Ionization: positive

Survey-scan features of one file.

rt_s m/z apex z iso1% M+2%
1003 380.308 8.1e1 - - -
1003 411.350 6.4e1 - - -
1003 596.466 6.0e1 - - -
1003 369.302 5.6e1 - - -
1003 382.316 4.0e1 - - -
1003 513.499 3.9e1 - - -
1003 521.448 1.3e2 - - -
1003 607.554 1.2e2 - - -
1003 598.500 1.2e2 - - -
1003 557.434 1.2e2 - - -
1003 635.568 1.0e2 - - -
1003 626.512 9.9e1 - - -
1003 459.335 9.3e1 - - -
1003 627.496 7.5e1 - - -
1003 555.536 6.6e1 - - -
1003 313.222 6.4e1 - - -
1003 471.346 6.0e1 - - -
1003 429.300 6.0e1 - - -
1003 630.451 5.4e1 - - -
1003 689.503 5.3e1 - - -
1003 291.245 5.2e1 - - -
1003 470.441 4.8e1 - - -
1003 556.552 4.7e1 - - -
1003 409.335 4.6e1 - - -
1004 451.374 9.1e1 - - -
1004 503.401 9.1e1 - - -
1004 624.605 8.8e1 - - -
1004 423.340 8.0e1 - - -
1004 453.392 7.1e1 - - -
1004 433.331 5.0e1 - - -
1004 444.333 4.2e1 - - -
1004 648.601 1.3e2 - - -
1004 568.556 1.2e2 - - -
1004 464.391 9.3e1 - - -
1004 746.533 8.1e1 - - -
1004 505.426 7.6e1 - - -
1004 217.098 6.8e1 - - -
1004 643.548 5.6e1 - - -
1004 484.462 4.4e1 - - -
1004 395.315 4.2e1 - - -
1004 721.480 3.9e1 - - -
1005 410.339 1.2e2 - - -
1005 650.614 1.2e2 1 46 -
1005 587.467 1.1e2 - - -
1005 603.510 1.1e2 - - -
1005 684.577 1.0e2 - - -
1005 455.378 1.0e2 - - -
1005 517.419 8.6e1 - - -
1005 575.396 6.3e1 - - -
1005 355.283 3.8e1 - - -
1005 565.505 1.3e2 - - -
1005 626.522 1.0e2 - - -
1005 575.495 9.7e1 - - -
1005 489.381 8.2e1 - - -
1005 385.277 4.5e1 - - -
1005 802.574 3.9e1 - - -
1005 500.497 3.3e1 - - -
1006 607.544 1.3e2 - - -
1006 549.470 1.3e2 - - -
1006 565.517 1.2e2 - - -
1006 728.558 8.9e1 - - -
1006 671.545 7.4e1 - - -
1006 381.306 6.6e1 - - -
1006 705.493 5.7e1 - - -
1006 898.715 3.6e1 - - -
1006 506.441 1.3e2 - - -
1006 547.469 1.0e2 - - -
1006 544.447 9.2e1 - - -
1006 449.358 8.6e1 - - -
1006 672.605 7.9e1 - - -
1006 468.430 7.9e1 - - -
1006 597.479 7.8e1 - - -
1006 740.609 6.8e1 - - -
1006 102.089 5.7e1 - - -
1006 541.527 5.5e1 - - -
1006 352.291 5.1e1 - - -
1006 719.509 4.5e1 - - -
1006 635.389 3.6e1 - - -
1007 603.523 1.1e2 - - -
1007 515.394 8.2e1 - - -
1007 411.341 8.1e1 - - -
1007 686.621 6.1e1 - - -
1007 577.364 4.4e1 - - -
1007 537.485 1.3e2 - - -
1007 546.472 1.3e2 - - -
1007 607.561 1.2e2 - - -
1007 557.431 1.1e2 - - -
1007 413.258 1.0e2 - - -
1007 451.368 8.7e1 - - -
1007 425.355 6.5e1 - - -
1007 732.544 5.9e1 - - -
1007 611.596 5.6e1 - - -
1007 713.590 5.4e1 - - -
1007 349.280 3.8e1 - - -
1008 558.467 1.1e2 - - -
1008 613.481 1.1e2 - - -
1008 415.287 8.4e1 - - -
1008 674.623 8.2e1 - - -
1008 490.414 7.8e1 - - -
1008 408.343 6.6e1 - - -
1008 486.381 6.3e1 - - -
1008 484.476 5.5e1 - - -
1008 795.526 5.1e1 - - -
1008 368.295 4.7e1 - - -
1008 789.566 4.6e1 - - -
1008 832.611 3.6e1 - - -
1008 410.332 1.3e2 - - -
1008 424.347 1.2e2 - - -
1008 850.207 1.2e2 - - -
1008 640.534 1.2e2 - - -
1008 631.521 1.1e2 - - -
1008 543.419 1.1e2 - - -
1008 659.492 1.0e2 - - -
1008 851.200 1.0e2 - - -
1008 533.446 9.9e1 - - -
1008 852.206 9.2e1 - - -
1008 490.406 9.1e1 - - -
1008 463.373 8.9e1 - - -
1008 514.402 8.1e1 - - -
1008 583.568 6.6e1 - - -
1008 706.659 6.4e1 - - -
1008 790.559 5.8e1 - - -
1008 336.281 5.6e1 - - -
1008 751.494 5.2e1 - - -
1008 355.279 3.9e1 - - -
1008 864.224 3.2e1 - - -
1009 603.505 1.3e2 - - -
1009 478.411 9.9e1 - - -
1009 453.385 8.4e1 - - -
1009 417.296 5.3e1 - - -
1009 716.666 4.7e1 - - -
1009 773.569 4.1e1 - - -
1009 452.382 1.1e2 - - -
1009 393.295 1.0e2 - - -
1009 744.545 9.1e1 - - -
1009 616.439 9.0e1 - - -
1009 477.389 8.2e1 - - -
1009 439.374 7.7e1 - - -
1009 553.427 6.5e1 - - -
1009 488.384 6.5e1 - - -
1009 716.524 6.1e1 - - -
1009 745.536 6.1e1 - - -
1009 719.483 3.6e1 - - -
1010 436.365 8.2e1 - - -
1010 443.315 7.4e1 - - -
1010 660.472 7.0e1 - - -
1010 291.241 5.6e1 - - -
1010 711.572 5.5e1 - - -
1010 644.459 5.4e1 - - -
1010 433.337 4.7e1 - - -
1010 832.597 3.8e1 - - -
1010 613.149 3.7e1 - - -
1010 698.566 1.1e2 - - -
1010 559.469 9.4e1 - - -
1010 489.389 9.3e1 - - -
1010 617.544 9.0e1 - - -
1010 502.410 7.3e1 - - -
1010 497.364 7.0e1 - - -
1010 500.380 6.0e1 - - -
1010 718.668 4.8e1 - - -
1010 732.691 4.2e1 - - -
1011 532.448 1.3e2 - - -
1011 527.408 1.0e2 - - -
1011 504.421 9.3e1 - - -
1011 641.512 8.3e1 - - -
1011 545.450 7.9e1 - - -
1011 476.387 7.9e1 - - -
1011 655.530 7.8e1 - - -
1011 474.370 7.1e1 - - -
1011 595.462 6.6e1 - - -
1011 519.117 5.7e1 - - -
1011 541.116 5.0e1 - - -
1011 395.322 4.6e1 - - -
1011 789.584 4.5e1 - - -
1011 195.118 3.9e1 - - -
1011 601.475 1.3e2 - - -
1011 660.608 1.0e2 - - -
1011 466.399 1.0e2 - - -
1011 447.339 9.7e1 - - -
1011 437.362 9.4e1 - - -
1011 550.153 8.1e1 1 53 -
1011 638.618 7.7e1 - - -
1011 354.275 6.2e1 - - -
1011 399.291 5.4e1 - - -
1011 541.102 5.3e1 - - -
1011 460.349 4.7e1 - - -
1011 810.661 4.0e1 - - -
1011 251.175 3.5e1 - - -
1012 492.427 1.2e2 - - -
1012 567.538 9.6e1 - - -
1012 481.423 8.2e1 - - -
1012 663.445 7.7e1 - - -
1012 217.099 7.4e1 - - -
1012 663.623 5.9e1 - - -
1012 725.573 4.7e1 - - -
1012 382.319 3.8e1 - - -
1012 654.554 1.1e2 - - -
1012 627.505 9.4e1 - - -
1012 498.478 8.4e1 - - -
1012 747.537 6.1e1 - - -
